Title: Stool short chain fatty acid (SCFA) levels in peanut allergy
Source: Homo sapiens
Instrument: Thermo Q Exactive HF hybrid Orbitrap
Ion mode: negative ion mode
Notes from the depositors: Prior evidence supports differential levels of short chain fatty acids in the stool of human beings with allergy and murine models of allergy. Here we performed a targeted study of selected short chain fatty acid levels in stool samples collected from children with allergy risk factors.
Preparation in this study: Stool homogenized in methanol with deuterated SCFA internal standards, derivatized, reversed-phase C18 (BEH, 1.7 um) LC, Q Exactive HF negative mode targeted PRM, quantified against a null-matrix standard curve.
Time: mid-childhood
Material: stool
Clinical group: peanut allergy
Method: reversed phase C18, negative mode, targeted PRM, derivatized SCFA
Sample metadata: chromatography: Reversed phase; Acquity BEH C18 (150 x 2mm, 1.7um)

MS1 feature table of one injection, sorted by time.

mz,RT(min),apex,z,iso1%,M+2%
325.2883,10.58,7.8e3,-,-,-
451.1311,10.58,5.5e3,-,-,-
181.0156,10.58,4.6e3,-,-,-
157.8716,10.58,5.2e3,-,-,-
493.1615,10.59,5.3e3,-,-,-
241.9136,10.59,4.3e3,-,-,-
457.1848,10.59,2.1e4,1,22,-
325.0804,10.60,7.3e3,-,-,-
171.8312,10.60,6.4e3,-,-,-
157.8712,10.60,4.8e3,-,-,-
183.9126,10.60,3.9e3,-,-,-
234.1581,10.61,4.8e3,-,-,-
341.1963,10.61,4.3e3,-,-,-
486.1691,10.62,6.9e3,-,-,-
285.0971,10.62,6.3e3,-,-,-
322.9142,10.62,4.3e3,-,-,-
489.8716,10.62,3.9e3,-,-,-
372.1760,10.62,2.7e4,1,21,-
369.1572,10.62,1.6e4,1,19,-
305.1188,10.62,1.1e4,-,-,-
483.1505,10.62,4.4e3,-,-,-
198.9662,10.62,3.9e3,-,-,-
351.1242,10.63,2.2e4,1,25,-
290.1977,10.63,5.9e3,-,-,-
419.1121,10.63,4.4e3,-,-,-
351.0889,10.63,1.1e4,-,-,-
266.1516,10.63,4.2e3,-,-,-
154.9320,10.63,4.2e3,-,-,-
227.1288,10.64,2.6e4,-,-,-
388.8918,10.64,5.2e3,-,-,-
232.7640,10.64,4.1e3,-,-,-
454.8504,10.64,4.7e3,-,-,-
495.3182,10.65,1.2e4,-,-,-
157.8716,10.65,5.3e3,-,-,-
397.2235,10.65,4.7e3,-,-,-
243.1602,10.65,1.5e4,-,-,-
297.0474,10.65,1.1e4,-,-,-
315.0582,10.65,9.4e3,-,-,-
465.1027,10.65,4.5e3,-,-,-
322.8936,10.65,4.1e3,-,-,-
311.1327,10.66,1.4e4,-,-,-
171.8311,10.66,5.7e3,-,-,-
339.1815,10.66,4.8e3,-,-,-
180.9230,10.66,4.2e3,-,-,-
329.2337,10.66,4.4e3,-,-,-
347.1001,10.67,1.8e4,-,-,-
449.1201,10.67,7.6e3,-,-,-
325.1160,10.67,7.2e3,-,-,-
322.0782,10.67,6.2e3,-,-,-
380.9951,10.67,5.6e3,-,-,-
445.8321,10.67,4.2e3,-,-,-
352.0920,10.67,4.1e3,-,-,-
376.1130,10.68,1.6e4,1,22,-
280.0442,10.68,9.8e3,-,-,-
298.0967,10.68,8.1e3,-,-,-
366.8752,10.68,4.0e3,-,-,-
409.1330,10.68,3.9e3,-,-,-
382.9931,10.68,5.5e3,-,-,-
320.0811,10.68,1.5e4,-,-,-
185.0063,10.68,3.9e3,-,-,-
309.1712,10.69,2.3e4,1,21,-
265.1812,10.69,5.4e3,-,-,-
437.8490,10.69,4.7e3,-,-,-
157.8713,10.69,4.7e3,-,-,-
324.8825,10.69,4.5e3,-,-,-
375.1819,10.70,7.5e3,-,-,-
277.9067,10.70,5.0e3,-,-,-
284.9250,10.70,4.5e3,-,-,-
341.1431,10.70,4.3e3,-,-,-
180.0409,10.70,4.0e3,-,-,-
180.9230,10.71,4.0e3,-,-,-
226.9179,10.71,5.3e3,-,-,-
319.0802,10.72,4.6e3,-,-,-
226.9005,10.72,4.4e3,-,-,-
207.1024,10.72,1.5e4,-,-,-
325.0800,10.72,7.5e3,-,-,-
254.9058,10.72,4.1e3,-,-,-
218.0569,10.73,6.5e3,-,-,-
157.8711,10.73,5.1e3,-,-,-
332.0504,10.73,4.8e3,-,-,-
334.8809,10.73,4.1e3,-,-,-
255.1513,10.73,2.1e4,-,-,-
322.0661,10.73,2.1e4,-,-,-
152.0219,10.73,7.6e3,-,-,-
343.1756,10.73,4.8e3,-,-,-
239.1288,10.73,4.5e3,-,-,-
214.9090,10.73,4.3e3,-,-,-
454.1489,10.74,7.8e3,-,-,-
171.8313,10.74,6.3e3,-,-,-
174.9959,10.74,5.8e3,-,-,-
342.1828,10.74,1.6e4,-,-,-
432.8658,10.74,4.2e3,-,-,-
397.0906,10.75,2.5e4,-,-,-
211.0973,10.75,1.4e4,-,-,-
229.1445,10.75,1.1e4,-,-,-
443.1438,10.75,4.1e3,-,-,-
321.9430,10.75,3.9e3,-,-,-
299.1602,10.75,1.0e4,-,-,-
228.9940,10.75,4.8e3,-,-,-
174.9258,10.75,4.2e3,-,-,-
